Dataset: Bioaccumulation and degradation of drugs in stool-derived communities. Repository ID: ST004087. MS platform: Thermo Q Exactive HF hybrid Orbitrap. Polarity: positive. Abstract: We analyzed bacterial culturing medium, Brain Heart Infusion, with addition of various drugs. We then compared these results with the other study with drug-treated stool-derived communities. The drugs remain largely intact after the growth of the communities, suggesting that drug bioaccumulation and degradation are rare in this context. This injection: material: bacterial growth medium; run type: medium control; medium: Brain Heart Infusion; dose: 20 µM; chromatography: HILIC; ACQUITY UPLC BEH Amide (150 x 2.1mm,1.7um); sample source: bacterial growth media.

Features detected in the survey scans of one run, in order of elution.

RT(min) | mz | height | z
2.08 | 126.0915 | 4.1e5 | -
2.08 | 400.2921 | 4.0e5 | -
2.08 | 150.0663 | 3.8e5 | -
2.08 | 742.4499 | 3.7e5 | -
2.08 | 319.1414 | 3.7e5 | -
2.09 | 388.2920 | 1.5e6 | 1
2.09 | 176.1282 | 1.1e6 | -
2.09 | 337.2237 | 8.3e5 | -
2.09 | 143.1180 | 7.5e5 | -
2.09 | 218.1388 | 6.8e5 | -
2.09 | 643.3818 | 5.4e5 | -
2.09 | 304.2019 | 4.6e5 | -
2.09 | 459.2636 | 4.4e5 | -
2.09 | 205.0973 | 4.1e5 | -
2.10 | 88.1125 | 2.1e6 | -
2.10 | 159.1129 | 1.2e6 | -
2.10 | 215.1392 | 1.2e6 | -
2.10 | 252.1820 | 1.0e6 | -
2.10 | 280.1660 | 5.8e5 | -
2.10 | 226.1549 | 5.6e5 | -
2.11 | 485.3450 | 3.4e6 | 1
2.11 | 199.1442 | 1.3e6 | -
2.11 | 213.0871 | 1.2e6 | -
2.11 | 449.2742 | 7.7e5 | -
2.11 | 147.0765 | 7.2e5 | -
2.11 | 154.0976 | 6.7e5 | -
2.11 | 247.1289 | 6.2e5 | -
2.11 | 215.0849 | 5.0e5 | -
2.11 | 407.2390 | 3.7e6 | 1
2.11 | 564.3509 | 2.4e6 | -
2.11 | 231.1165 | 2.4e6 | -
2.11 | 443.2503 | 1.7e6 | -
2.11 | 673.3189 | 1.3e6 | 1
2.11 | 271.1649 | 1.2e6 | -
2.11 | 207.1240 | 9.8e5 | -
2.11 | 790.4131 | 7.5e5 | -
2.11 | 739.4140 | 7.1e5 | -
2.11 | 791.4162 | 6.6e5 | -
2.11 | 293.2335 | 6.1e5 | -
2.11 | 217.1083 | 5.1e5 | -
